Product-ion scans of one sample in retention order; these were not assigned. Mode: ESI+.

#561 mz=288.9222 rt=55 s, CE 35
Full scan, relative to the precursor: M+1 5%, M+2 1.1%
| m/z | rel. int. |
|---|---|
| 90.9764 | 999 |
| 220.9345 | 84 |

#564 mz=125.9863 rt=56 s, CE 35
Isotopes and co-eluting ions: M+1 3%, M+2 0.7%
| m/z | rel. int. |
|---|---|
| 56.9646 | 546 |
| 84.9594 | 999 |
| 102.9699 | 42 |

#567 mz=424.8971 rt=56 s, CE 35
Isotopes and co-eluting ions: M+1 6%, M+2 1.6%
| m/z | rel. int. |
|---|---|
| 90.9764 | 999 |
| 220.9342 | 642 |
| 288.9218 | 368 |

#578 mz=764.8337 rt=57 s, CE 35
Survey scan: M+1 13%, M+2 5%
| m/z | rel. int. |
|---|---|
| 90.9765 | 309 |
| 158.9639 | 57 |
| 220.9344 | 462 |
| 226.9515 | 91 |
| 288.9218 | 999 |
| 356.9089 | 113 |
| 424.8963 | 453 |
| 492.8833 | 71 |

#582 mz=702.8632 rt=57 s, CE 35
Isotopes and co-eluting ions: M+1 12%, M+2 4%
| m/z | rel. int. |
|---|---|
| 90.9765 | 485 |
| 158.9639 | 407 |
| 226.9515 | 999 |
| 294.9388 | 54 |
| 362.9258 | 360 |
| 430.9131 | 206 |

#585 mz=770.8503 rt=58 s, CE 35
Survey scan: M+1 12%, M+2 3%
| m/z | rel. int. |
|---|---|
| 90.9766 | 476 |
| 158.9639 | 423 |
| 226.9515 | 999 |
| 294.9390 | 31 |
| 362.9259 | 328 |
| 430.9132 | 322 |
| 498.9003 | 39 |

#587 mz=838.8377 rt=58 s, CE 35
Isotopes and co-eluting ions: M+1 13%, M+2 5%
| m/z | rel. int. |
|---|---|
| 90.9765 | 376 |
| 158.9639 | 361 |
| 226.9514 | 999 |
| 294.9389 | 32 |
| 362.9258 | 231 |
| 430.9131 | 456 |
| 498.9003 | 120 |
| 566.8874 | 56 |

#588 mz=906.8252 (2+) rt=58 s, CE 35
| m/z | rel. int. |
|---|---|
| 158.9639 | 229 |
| 226.9514 | 999 |
| 294.9388 | 45 |
| 362.9258 | 314 |
| 430.9131 | 343 |
| 498.9005 | 234 |
| 566.8877 | 225 |
| 634.8749 | 141 |
| 702.8617 | 98 |
| 770.8491 | 35 |

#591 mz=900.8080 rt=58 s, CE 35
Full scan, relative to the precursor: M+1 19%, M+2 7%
| m/z | rel. int. |
|---|---|
| 90.9765 | 258 |
| 158.9639 | 63 |
| 220.9345 | 455 |
| 226.9515 | 113 |
| 288.9219 | 999 |
| 356.9087 | 80 |
| 424.8963 | 423 |
| 492.8833 | 225 |
| 560.8704 | 133 |
| 628.8581 | 32 |

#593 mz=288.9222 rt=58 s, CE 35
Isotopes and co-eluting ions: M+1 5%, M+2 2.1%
| m/z | rel. int. |
|---|---|
| 90.9763 | 999 |
| 178.2910 | 43 |
| 220.9342 | 90 |

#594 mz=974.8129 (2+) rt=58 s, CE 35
| m/z | rel. int. |
|---|---|
| 158.9639 | 233 |
| 226.9514 | 999 |
| 294.9390 | 51 |
| 362.9260 | 313 |
| 430.9134 | 348 |
| 498.9008 | 125 |
| 566.8879 | 242 |
| 634.8753 | 146 |
| 702.8624 | 153 |
| 770.8494 | 63 |
| 838.8362 | 33 |

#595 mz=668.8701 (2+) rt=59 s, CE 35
| m/z | rel. int. |
|---|---|
| 90.9764 | 207 |
| 158.9638 | 329 |
| 226.9513 | 999 |
| 294.9388 | 34 |
| 362.9257 | 270 |
| 430.9129 | 265 |
| 498.9003 | 91 |
| 566.8873 | 106 |
| 634.8745 | 65 |
| 702.8613 | 70 |
| 770.8478 | 33 |

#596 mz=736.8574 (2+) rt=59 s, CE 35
| m/z | rel. int. |
|---|---|
| 158.9639 | 291 |
| 226.9514 | 999 |
| 294.9389 | 35 |
| 362.9259 | 279 |
| 430.9132 | 308 |
| 498.9005 | 101 |
| 566.8878 | 117 |
| 634.8749 | 83 |
| 702.8619 | 108 |
| 770.8488 | 75 |
| 838.8360 | 42 |

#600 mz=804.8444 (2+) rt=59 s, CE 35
| m/z | rel. int. |
|---|---|
| 158.9639 | 267 |
| 226.9515 | 999 |
| 294.9391 | 40 |
| 362.9261 | 299 |
| 430.9137 | 325 |
| 498.9010 | 108 |
| 566.8883 | 110 |
| 634.8759 | 82 |
| 702.8629 | 104 |
| 770.8502 | 94 |
| 838.8371 | 82 |
| 906.8245 | 52 |

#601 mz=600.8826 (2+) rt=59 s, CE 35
| m/z | rel. int. |
|---|---|
| 90.9763 | 247 |
| 158.9635 | 351 |
| 226.9510 | 999 |
| 294.9384 | 38 |
| 362.9254 | 245 |
| 430.9127 | 268 |
| 498.9001 | 77 |
| 566.8872 | 86 |
| 634.8746 | 38 |

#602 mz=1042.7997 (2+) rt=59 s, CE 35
| m/z | rel. int. |
|---|---|
| 158.9639 | 218 |
| 226.9515 | 999 |
| 362.9261 | 359 |
| 430.9136 | 364 |
| 498.9010 | 154 |
| 566.8882 | 189 |
| 634.8757 | 194 |
| 702.8629 | 211 |
| 770.8500 | 122 |
| 838.8372 | 67 |
| 906.8240 | 50 |
| 974.8110 | 48 |
| 1042.7982 | 51 |
| 1110.7865 | 52 |

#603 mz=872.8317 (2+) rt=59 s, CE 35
| m/z | rel. int. |
|---|---|
| 158.9639 | 266 |
| 226.9514 | 999 |
| 294.9390 | 42 |
| 362.9261 | 305 |
| 430.9135 | 356 |
| 498.9009 | 129 |
| 566.8881 | 126 |
| 634.8755 | 88 |
| 702.8626 | 113 |
| 770.8501 | 101 |
| 838.8372 | 92 |
| 906.8241 | 83 |
| 974.8110 | 59 |
| 1042.7985 | 38 |

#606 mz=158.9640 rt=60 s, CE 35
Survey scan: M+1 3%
| m/z | rel. int. |
|---|---|
| 90.9763 | 999 |

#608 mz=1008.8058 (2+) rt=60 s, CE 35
| m/z | rel. int. |
|---|---|
| 158.9639 | 247 |
| 226.9515 | 999 |
| 362.9261 | 318 |
| 430.9136 | 372 |
| 498.9010 | 141 |
| 566.8882 | 152 |
| 634.8757 | 111 |
| 702.8629 | 119 |
| 770.8502 | 90 |
| 838.8373 | 79 |
| 906.8240 | 73 |
| 974.8109 | 70 |
| 1042.7981 | 72 |
| 1110.7860 | 79 |

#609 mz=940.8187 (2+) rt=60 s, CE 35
| m/z | rel. int. |
|---|---|
| 158.9638 | 244 |
| 226.9514 | 999 |
| 362.9259 | 311 |
| 430.9134 | 371 |
| 498.9009 | 129 |
| 566.8880 | 139 |
| 634.8754 | 99 |
| 702.8625 | 104 |
| 770.8496 | 92 |
| 838.8365 | 81 |
| 906.8240 | 86 |
| 974.8109 | 73 |
| 1042.7979 | 64 |
| 1110.7861 | 57 |

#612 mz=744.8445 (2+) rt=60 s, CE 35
| m/z | rel. int. |
|---|---|
| 158.9639 | 275 |
| 174.9379 | 92 |
| 200.9520 | 103 |
| 226.9514 | 999 |
| 242.9252 | 529 |
| 362.9258 | 305 |
| 378.8997 | 141 |
| 430.9131 | 310 |
| 446.8872 | 136 |
| 498.9004 | 102 |
| 566.8877 | 127 |
| 634.8749 | 96 |
| 702.8618 | 127 |
| 770.8487 | 92 |

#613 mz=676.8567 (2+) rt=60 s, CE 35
| m/z | rel. int. |
|---|---|
| 90.9765 | 199 |
| 106.9504 | 81 |
| 158.9639 | 324 |
| 174.9380 | 101 |
| 226.9515 | 999 |
| 242.9254 | 538 |
| 362.9260 | 296 |
| 378.8998 | 127 |
| 430.9134 | 295 |
| 446.8875 | 129 |
| 498.9007 | 90 |
| 566.8877 | 130 |
| 634.8750 | 82 |
| 702.8621 | 97 |

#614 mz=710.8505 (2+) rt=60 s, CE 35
| m/z | rel. int. |
|---|---|
| 106.9504 | 77 |
| 158.9639 | 293 |
| 174.9379 | 94 |
| 226.9515 | 999 |
| 242.9253 | 536 |
| 362.9260 | 306 |
| 378.8997 | 150 |
| 430.9133 | 293 |
| 446.8874 | 126 |
| 498.9008 | 98 |
| 566.8879 | 123 |
| 634.8752 | 91 |
| 702.8619 | 101 |
| 770.8491 | 65 |

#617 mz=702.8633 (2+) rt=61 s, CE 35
| m/z | rel. int. |
|---|---|
| 158.9634 | 297 |
| 226.9509 | 999 |
| 294.9382 | 40 |
| 362.9253 | 305 |
| 430.9124 | 443 |
| 498.8999 | 69 |

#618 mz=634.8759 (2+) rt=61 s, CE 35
| m/z | rel. int. |
|---|---|
| 90.9763 | 222 |
| 158.9635 | 373 |
| 178.2833 | 32 |
| 178.2932 | 37 |
| 226.9510 | 999 |
| 294.9384 | 39 |
| 362.9254 | 335 |
| 430.9127 | 252 |
| 498.9002 | 35 |

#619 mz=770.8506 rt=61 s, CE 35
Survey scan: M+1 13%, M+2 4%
| m/z | rel. int. |
|---|---|
| 90.9765 | 513 |
| 158.9639 | 396 |
| 226.9515 | 999 |
| 362.9259 | 324 |
| 430.9134 | 343 |
| 498.9001 | 46 |

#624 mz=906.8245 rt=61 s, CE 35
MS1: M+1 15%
| m/z | rel. int. |
|---|---|
| 80.9476 | 31 |
| 90.9763 | 414 |
| 158.9637 | 377 |
| 216.9224 | 55 |
| 226.9515 | 999 |
| 242.9246 | 32 |
| 362.9265 | 287 |
| 430.9138 | 389 |
| 498.9016 | 172 |
| 566.8906 | 64 |

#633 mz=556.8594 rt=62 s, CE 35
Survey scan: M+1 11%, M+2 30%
| m/z | rel. int. |
|---|---|
| 80.9475 | 999 |
| 82.9446 | 200 |
| 90.9763 | 490 |
| 96.9215 | 225 |
| 98.9186 | 216 |
| 120.0028 | 366 |
| 150.0134 | 189 |
| 158.9635 | 359 |
| 177.0241 | 259 |
| 191.0399 | 832 |
| 207.0139 | 235 |
| 216.9223 | 677 |
| 226.9512 | 618 |
| 244.8701 | 474 |

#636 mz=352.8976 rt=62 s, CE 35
| m/z | rel. int. |
|---|---|
| 64.0533 | 107 |
| 80.9474 | 306 |
| 114.0688 | 109 |
| 120.0028 | 332 |
| 150.0138 | 106 |
| 159.0136 | 108 |
| 159.9974 | 138 |
| 176.8219 | 101 |
| 177.0241 | 999 |
| 177.0604 | 124 |
| 191.0758 | 123 |
| 221.2495 | 120 |
| 320.7183 | 105 |
| 343.7500 | 120 |

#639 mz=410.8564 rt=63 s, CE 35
| m/z | rel. int. |
|---|---|
| 64.9244 | 68 |
| 67.8927 | 71 |
| 80.9476 | 172 |
| 120.0028 | 116 |
| 145.8856 | 77 |
| 159.9980 | 86 |
| 164.9298 | 94 |
| 177.0242 | 999 |
| 177.0610 | 133 |
| 180.0029 | 99 |
| 184.9419 | 71 |
| 190.9640 | 70 |
| 241.8150 | 68 |
| 371.2695 | 76 |

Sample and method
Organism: Homo sapiens
MS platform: Thermo Orbitrap Fusion Lumos Tribrid
Sample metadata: material: bone marrow serum; clinical group: leukemia, short-term responder to CD19 CAR T therapy; time: day 28 after CAR T infusion; method: reversed-phase positive; treatment: CD19 CAR T cell therapy; sample source: Bone marrow serum
Data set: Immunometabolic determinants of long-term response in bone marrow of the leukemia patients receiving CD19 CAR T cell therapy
